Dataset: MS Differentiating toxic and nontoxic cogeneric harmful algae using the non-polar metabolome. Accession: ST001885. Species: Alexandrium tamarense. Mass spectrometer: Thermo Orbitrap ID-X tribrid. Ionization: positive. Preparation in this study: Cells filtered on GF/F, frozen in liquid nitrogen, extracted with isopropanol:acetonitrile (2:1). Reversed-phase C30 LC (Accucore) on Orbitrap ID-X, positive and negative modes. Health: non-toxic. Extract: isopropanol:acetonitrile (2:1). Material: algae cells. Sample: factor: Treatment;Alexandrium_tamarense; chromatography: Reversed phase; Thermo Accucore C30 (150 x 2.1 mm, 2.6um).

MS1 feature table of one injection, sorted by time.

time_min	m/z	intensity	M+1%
2.57	881.648	3.5e5	58
2.57	841.578	3.3e5	55
2.58	422.384	2.1e6	25
2.58	830.578	1.7e6	50
2.58	312.326	9.6e5	27
2.58	427.339	8.3e5	21
2.58	405.357	7.7e5	24
2.58	863.615	6.1e5	56
2.58	882.609	5.8e5	76
2.58	864.583	5.5e5	-
2.58	934.553	4.8e5	62
2.58	730.526	4.4e5	56
2.59	789.571	2.2e6	-
2.59	974.583	1.9e6	60
2.59	804.562	1.8e6	45
2.59	802.477	1.5e6	51
2.59	922.553	9.2e5	45
2.59	834.610	5.9e5	53
2.59	772.573	4.2e5	-
2.59	700.557	4.1e5	-
2.59	640.457	3.5e5	58
2.59	700.455	3.2e5	-
2.59	642.473	3.2e5	-
2.59	850.604	3.1e5	56
2.60	1875.071	2.7e6	105
2.60	852.599	2.4e6	64
2.60	702.494	1.2e6	42
2.60	396.326	1.1e6	19
2.60	754.526	1.1e6	57
2.60	972.549	7.2e5	46
2.60	954.516	6.9e5	-
2.60	1880.026	6.4e5	95
2.60	605.420	6.0e5	35
2.60	776.567	5.9e5	-
2.60	850.528	5.2e5	70
2.60	898.641	4.5e5	55
2.60	726.494	3.8e5	-
2.60	1016.631	3.5e5	41
2.60	902.579	3.5e5	-
2.60	378.358	1.5e6	-
2.60	828.584	1.1e6	54
2.60	578.406	6.9e5	43
2.60	850.565	6.2e5	48
2.60	546.437	5.8e5	30
2.60	656.531	4.3e5	-
2.60	311.237	4.3e5	-
2.60	725.521	3.2e5	59
2.60	804.526	3.2e5	-
2.60	578.463	3.2e5	-
2.61	826.604	1.3e6	52
2.61	361.331	1.1e6	18
2.61	678.494	1.1e6	39
2.61	478.389	1.0e6	-
2.61	828.547	8.5e5	57
2.61	492.405	5.1e5	-
2.61	706.525	4.9e5	43
2.61	406.389	4.7e5	-
2.61	564.447	4.4e5	-
2.61	988.687	3.7e5	72
2.61	1019.495	3.6e5	-
2.61	293.248	3.4e5	-
2.62	436.342	1.8e6	31
2.62	643.436	6.6e5	55
2.62	414.442	5.8e5	-
2.62	749.797	5.5e5	-
2.62	296.295	4.9e5	-
2.62	896.556	4.6e5	-
2.62	767.509	4.6e5	57
2.62	683.450	4.5e5	-
2.62	383.313	4.2e5	-
2.62	612.505	4.1e5	-
2.62	871.589	3.4e5	-
2.62	681.996	3.3e5	-
2.62	870.577	3.1e5	-
2.63	806.534	2.7e6	48
2.63	413.266	1.9e6	23
2.63	744.541	1.7e6	41
2.63	455.334	1.7e6	40
2.63	478.410	1.4e6	21
2.63	848.513	9.0e5	42
2.63	342.350	8.0e5	-
2.63	826.531	6.6e5	-
2.63	450.379	5.5e5	-
2.63	415.342	5.1e5	-
2.63	786.594	4.8e5	49
2.63	279.159	4.5e5	-
2.63	745.559	3.8e5	-
2.64	363.335	3.0e6	21
2.64	703.680	2.2e6	-
2.64	753.612	1.4e6	44
2.64	704.510	1.1e6	-
2.64	385.390	9.6e5	-
2.64	1878.090	8.9e5	-
2.64	880.594	8.4e5	64
2.64	877.543	7.1e5	52
2.64	284.295	7.0e5	-
2.64	789.636	6.7e5	50
2.64	343.263	6.7e5	-
2.64	702.214	6.3e5	-
2.64	798.588	5.0e5	-
2.64	922.560	4.6e5	-
2.64	483.366	4.6e5	-
2.64	746.484	4.5e5	-
2.64	568.478	4.1e5	-
2.64	865.554	3.6e5	-
2.64	748.536	3.4e5	-
2.64	1045.029	3.3e5	-
2.64	742.526	3.2e5	-
2.64	778.525	3.1e5	-
2.65	733.465	1.6e6	42
2.65	869.574	9.1e5	-
2.65	853.579	6.7e5	-
2.65	742.568	4.4e5	-
2.65	777.571	3.5e5	-
2.65	866.556	3.4e5	-
2.65	786.514	3.1e5	-
2.66	1051.829	5.3e5	-
2.66	818.578	4.0e5	-
2.66	1887.066	3.3e5	-
2.67	990.703	1.4e6	71
2.67	1018.646	1.2e6	64
2.67	1879.604	1.1e6	145
2.67	975.579	6.8e5	-
2.67	755.521	5.3e5	76
2.67	844.578	5.2e5	45
2.67	1804.075	4.8e5	-
2.67	940.317	3.9e5	-
2.67	956.929	3.9e5	-
2.67	968.682	3.4e5	-
2.67	884.566	3.2e5	-
2.68	607.436	1.6e6	48
2.68	875.584	1.0e6	59
2.68	333.242	9.5e5	-
2.68	769.489	8.8e5	35
2.68	698.542	6.4e5	-
2.68	969.497	4.6e5	83
2.68	705.513	4.3e5	-
2.68	858.557	3.5e5	-
2.69	766.583	2.6e6	51
2.69	800.604	2.6e6	-
2.69	976.651	1.7e6	78
2.69	1032.662	9.8e5	68
2.69	868.570	9.5e5	-
2.69	1709.012	7.7e5	110
2.69	790.574	5.9e5	-
2.69	931.543	5.5e5	60
2.69	822.528	3.3e5	-
2.70	840.620	1.0e6	51
2.70	780.541	8.7e5	54
2.70	655.489	5.5e5	-
2.70	870.567	3.9e5	-
2.71	828.599	2.0e6	44
2.71	846.609	1.7e6	71
2.71	1004.682	1.3e6	85
2.71	770.557	1.1e6	63
2.71	808.572	8.6e5	75
2.71	1884.057	8.1e5	107
2.71	730.583	8.1e5	-
2.71	922.605	7.6e5	55
2.71	632.473	6.2e5	-
2.71	724.557	4.5e5	-
2.71	708.484	4.4e5	-
2.71	984.677	4.3e5	-
2.71	611.452	4.1e5	-
2.71	880.540	4.1e5	-
2.71	900.599	4.0e5	-
2.71	438.503	3.5e5	-
2.71	799.591	3.5e5	-
2.71	561.415	3.3e5	-
2.71	644.439	3.3e5	-
2.71	416.373	2.5e6	24
2.71	830.614	2.1e6	60
2.71	633.434	1.9e6	40
2.71	656.510	1.4e6	47
2.71	810.573	1.2e6	52
2.71	820.573	1.2e6	53
2.71	654.515	1.0e6	38
2.71	974.564	8.2e5	65
2.71	698.557	7.8e5	51
2.71	712.572	6.7e5	50
2.71	593.441	6.0e5	-
2.71	944.603	4.5e5	54
2.71	800.568	4.2e5	-
2.71	659.471	4.1e5	-
2.71	690.473	3.8e5	-
2.72	413.266	3.1e6	19
2.72	436.342	2.3e6	-
2.72	393.298	2.1e6	18
2.72	388.342	1.0e6	33
2.72	478.389	9.7e5	-
2.72	434.384	7.8e5	-
2.72	492.405	6.4e5	-
2.72	458.420	5.8e5	-
2.72	480.426	4.1e5	-
2.72	582.407	3.5e5	-
2.73	565.404	1.1e6	47
2.73	1276.705	8.0e5	91
2.73	610.489	7.9e5	-
2.73	259.190	6.6e5	-
2.73	1000.649	5.4e5	96
